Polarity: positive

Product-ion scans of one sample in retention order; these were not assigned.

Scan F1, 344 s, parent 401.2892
strong (>30%): 401.286 282.278
medium (5-30%): 283.283

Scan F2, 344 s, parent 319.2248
strong (>30%): 319.221
medium (5-30%): 271.204 301.218 317.279 253.195 317.206 273.219 253.123 255.213 217.156 254.194 88.072 95.085 124.126

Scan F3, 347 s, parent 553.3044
strong (>30%): 551.314 551.373 177.109 225.099 550.676 550.305 133.089 295.166 199.131
medium (5-30%): 227.126 316.244 353.324 409.190 113.069

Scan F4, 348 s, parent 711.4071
strong (>30%): 711.408
medium (5-30%): 709.396 709.437 325.325 385.177 707.430 293.199 227.130 691.435 708.426 552.295 693.415 699.434 521.326

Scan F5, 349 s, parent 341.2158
strong (>30%): 282.280
medium (5-30%): 339.301 341.217 326.311 283.284 130.096
weak (<5%): 167.139

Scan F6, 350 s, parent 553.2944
strong (>30%): 553.295 551.328
medium (5-30%): 177.113 293.209 550.349 89.059 133.084 155.096 249.165 113.067 403.214 509.836 536.397 551.386

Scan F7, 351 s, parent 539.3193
strong (>30%): 539.322 537.339
medium (5-30%): 519.332 123.084 243.231 525.285 537.275 99.113 349.181 334.242 485.313 523.330 525.391 100.082

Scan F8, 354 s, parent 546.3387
strong (>30%): 546.337 307.265
medium (5-30%): 543.328 543.835 308.265 544.333 357.228 527.325 177.113
weak (<5%): 89.058 188.102 526.846 135.117 227.127

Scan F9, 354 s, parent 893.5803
strong (>30%): 893.581
weak (<5%): 889.624 307.259 779.481 890.621 595.325 325.325 781.476 177.108 308.272 780.507 551.324 667.344

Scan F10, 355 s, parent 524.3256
strong (>30%): 524.323 307.263
medium (5-30%): 522.340 521.337 184.075 133.085 144.078 521.829 147.115 189.125 166.091 81.069 308.270
weak (<5%): 95.084

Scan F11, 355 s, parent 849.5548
strong (>30%): 849.554
weak (<5%): 735.447 845.603 551.305 308.265 325.318 847.599 845.549 736.448 307.265 847.454 846.593 689.409 846.503

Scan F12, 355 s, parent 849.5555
strong (>30%): 849.556
weak (<5%): 845.604 735.448 846.608 308.266 325.325 307.262 551.299 133.086 828.539 847.587 177.111

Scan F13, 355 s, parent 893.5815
strong (>30%): 893.580
weak (<5%): 889.620 308.265 325.321 307.266 780.492 779.466 891.532 595.335 891.636 177.110 854.581 123.117 325.285

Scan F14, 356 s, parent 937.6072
strong (>30%): 937.606
medium (5-30%): 933.653
weak (<5%): 325.320 307.267 308.269 933.556 934.659 935.547 639.377 933.596 325.275 933.986 326.312 523.357

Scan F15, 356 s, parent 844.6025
strong (>30%): 307.264 844.600
medium (5-30%): 325.325 308.267 842.510 843.025 735.482 133.086 177.118 326.320 809.568 736.455 325.277 327.241

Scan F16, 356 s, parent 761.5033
strong (>30%): 761.503
weak (<5%): 133.086 325.321 647.393 326.324 758.555 757.556 308.269 759.476 759.408 463.249 758.488 89.061 221.139

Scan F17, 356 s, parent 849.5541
strong (>30%): 849.557
medium (5-30%): 325.320
weak (<5%): 847.533 307.264 847.491 265.162 308.269 847.605 87.043 845.525 326.323 845.590 363.197 325.273

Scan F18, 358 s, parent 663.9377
strong (>30%): 663.937 133.084
medium (5-30%): 655.428 655.938 177.116 656.437 243.152 662.378 661.404 661.449 89.058 661.484 633.415 603.411

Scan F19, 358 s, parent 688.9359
strong (>30%): 688.932 686.457 685.949
medium (5-30%): 686.948 221.135 133.086 687.380 199.127 177.110 687.427 265.167 685.446 677.429 327.248

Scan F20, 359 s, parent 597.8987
strong (>30%): 597.896 177.112 89.060 133.084 589.388 243.151 111.117 99.115 199.126 589.895 596.339
medium (5-30%): 590.384 505.292 594.385

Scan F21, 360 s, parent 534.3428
strong (>30%): 534.338
medium (5-30%): 133.084 177.110 89.060 221.137 531.328 523.340 199.126 155.099 210.115 532.362 531.847 378.348 85.100

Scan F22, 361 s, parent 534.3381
strong (>30%): 534.338
medium (5-30%): 89.059 133.083 177.111 531.837 531.333 532.367 221.137
weak (<5%): 378.343 254.143 210.116 146.094 523.346 85.100

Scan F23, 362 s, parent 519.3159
strong (>30%): 519.313 227.201
medium (5-30%): 517.372 228.204 133.085 516.812 89.058 177.111 516.305
weak (<5%): 184.071 227.127 199.127 516.350 508.311

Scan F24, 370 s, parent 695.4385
strong (>30%): 695.436 693.472
medium (5-30%): 692.958 133.086 177.112 265.162 221.137 89.057 684.448
weak (<5%): 692.429 685.450 662.448 166.087 684.948

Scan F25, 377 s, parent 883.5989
strong (>30%): 883.597
weak (<5%): 881.577 880.641 879.641 133.086 880.501

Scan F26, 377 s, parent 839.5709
strong (>30%): 839.570
medium (5-30%): 837.557
weak (<5%): 835.627 836.622 89.059 837.625 184.068 393.314 371.333 372.324 837.363

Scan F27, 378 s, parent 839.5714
strong (>30%): 839.570
weak (<5%): 837.560 835.619 836.619 133.082

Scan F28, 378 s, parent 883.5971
strong (>30%): 883.597
weak (<5%): 879.647 880.652 881.578 881.492 880.572 371.328 880.522 393.308

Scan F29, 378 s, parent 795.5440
strong (>30%): 795.544
weak (<5%): 793.523 791.592 792.592 537.380 133.087 792.429

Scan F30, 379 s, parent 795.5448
strong (>30%): 795.545
weak (<5%): 791.589 793.531 792.596 89.061 793.451

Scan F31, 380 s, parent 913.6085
strong (>30%): 913.608
weak (<5%): 909.656 910.667 911.661 911.611

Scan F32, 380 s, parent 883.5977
strong (>30%): 883.598
weak (<5%): 879.645 880.644 881.648 89.059 881.585 133.083

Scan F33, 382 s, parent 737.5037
strong (>30%): 737.504
weak (<5%): 734.556

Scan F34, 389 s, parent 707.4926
strong (>30%): 707.492
weak (<5%): 704.542

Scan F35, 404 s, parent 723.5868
strong (>30%): 355.282
medium (5-30%): 356.284 721.505
weak (<5%): 353.352

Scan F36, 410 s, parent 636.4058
strong (>30%): 633.452 636.409
medium (5-30%): 634.452 184.072 634.424 633.926

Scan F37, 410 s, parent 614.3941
strong (>30%): 614.392
medium (5-30%): 611.381 611.916 89.059 133.082 612.422 177.113 603.406
weak (<5%): 611.453 232.128 612.368 612.502 603.906 595.436

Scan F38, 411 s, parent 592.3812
strong (>30%): 592.380 589.427
medium (5-30%): 590.429 590.397 589.900 133.086
weak (<5%): 89.059 581.888 177.116 590.521 282.273 581.379 254.144 310.242

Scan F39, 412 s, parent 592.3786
strong (>30%): 592.380 589.427
medium (5-30%): 590.402 89.059 589.904 133.081
weak (<5%): 177.113 581.394 254.140 286.216

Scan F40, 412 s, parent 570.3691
strong (>30%): 570.366
medium (5-30%): 133.084 559.372 89.059 567.364
weak (<5%): 567.888 568.390 199.126 177.113 559.876 232.130 461.271 330.236 371.225

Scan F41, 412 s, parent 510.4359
strong (>30%): 237.159 158.093 254.184 130.096 141.065
medium (5-30%): 282.279 229.152 113.070 368.326 396.322 255.186 508.373 392.327 133.088

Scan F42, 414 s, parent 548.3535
strong (>30%): 548.354
medium (5-30%): 545.401 546.400 546.373
weak (<5%): 133.086 537.360 545.871 210.111 537.861 166.089 439.251 232.134 276.153 89.060

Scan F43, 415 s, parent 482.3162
strong (>30%): 482.314
medium (5-30%): 133.086 89.059 479.307
weak (<5%): 177.113 373.213 479.802 221.137 166.092 85.103 155.100 199.123 471.320 134.091

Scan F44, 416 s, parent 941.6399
strong (>30%): 941.639
weak (<5%): 937.696 938.698 465.333 89.058 939.625

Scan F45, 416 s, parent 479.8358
strong (>30%): 89.058 373.212 133.083 166.092 471.324 210.117 471.825 177.115 188.105 373.718
medium (5-30%): 232.129 221.138 85.102 374.223

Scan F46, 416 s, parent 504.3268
strong (>30%): 504.327
medium (5-30%): 501.375 502.349 501.341 502.373 493.333 210.118
weak (<5%): 133.088 89.059 232.129 395.221 465.329 188.114 177.115

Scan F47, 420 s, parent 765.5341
strong (>30%): 765.534
weak (<5%): 761.583

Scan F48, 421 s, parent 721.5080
strong (>30%): 721.508
weak (<5%): 718.558

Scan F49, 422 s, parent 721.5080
strong (>30%): 721.508
weak (<5%): 718.555

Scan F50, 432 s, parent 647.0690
strong (>30%): 647.068
medium (5-30%): 645.085 645.413 89.059 177.111 133.085 639.417
weak (<5%): 643.437 644.728 639.743 644.432 322.240 254.142 265.166

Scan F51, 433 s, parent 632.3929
strong (>30%): 632.392
medium (5-30%): 630.407 630.738 166.092 133.084 629.413 89.059
weak (<5%): 232.128 210.115 628.912 629.460 188.103 276.155 625.067

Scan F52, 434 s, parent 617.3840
strong (>30%): 617.382
medium (5-30%): 540.004 615.728 393.971 227.925 89.060 267.942 289.942
weak (<5%): 477.989 558.017 615.378 331.955 247.931 351.961

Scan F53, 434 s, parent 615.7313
strong (>30%): 615.734 89.059 610.389 177.112 133.088 188.103 613.405
medium (5-30%): 144.078 613.480 254.142 166.088 610.731 610.059 383.925

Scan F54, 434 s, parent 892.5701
strong (>30%): 892.566
medium (5-30%): 890.588 890.093 283.264
weak (<5%): 89.059 133.087 284.264 357.347 446.338 889.491 377.220 889.597 144.073 882.081

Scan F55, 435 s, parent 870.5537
strong (>30%): 870.553
medium (5-30%): 868.076 868.575 283.263
weak (<5%): 446.338 867.590 867.557 89.059 284.268 265.163 133.087 221.138 177.110 424.346

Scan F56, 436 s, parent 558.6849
strong (>30%): 558.681
medium (5-30%): 557.013 166.090 556.676 133.085 89.060
weak (<5%): 188.103 144.075 551.353 210.119 177.112 551.686 155.098 232.129

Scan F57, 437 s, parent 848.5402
strong (>30%): 848.541
medium (5-30%): 846.564 846.061 283.262
weak (<5%): 89.059 133.084 815.534 845.539 85.103 595.332 829.614 265.167 117.089 166.088

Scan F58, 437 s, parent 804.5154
strong (>30%): 804.514
medium (5-30%): 802.540 802.036 283.263
weak (<5%): 133.086 177.112 89.059 284.267 794.022 221.139 793.527 265.163 801.508

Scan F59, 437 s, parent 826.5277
strong (>30%): 826.527
medium (5-30%): 824.553 824.046 823.569
weak (<5%): 823.519 133.085 283.262 89.058 177.112 794.023 794.527 313.314 816.043 265.170

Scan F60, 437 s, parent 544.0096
strong (>30%): 544.005
medium (5-30%): 133.085 188.105 540.857 89.059 166.090 541.998 177.113
weak (<5%): 144.077 542.345 221.134 210.115 155.097 421.240
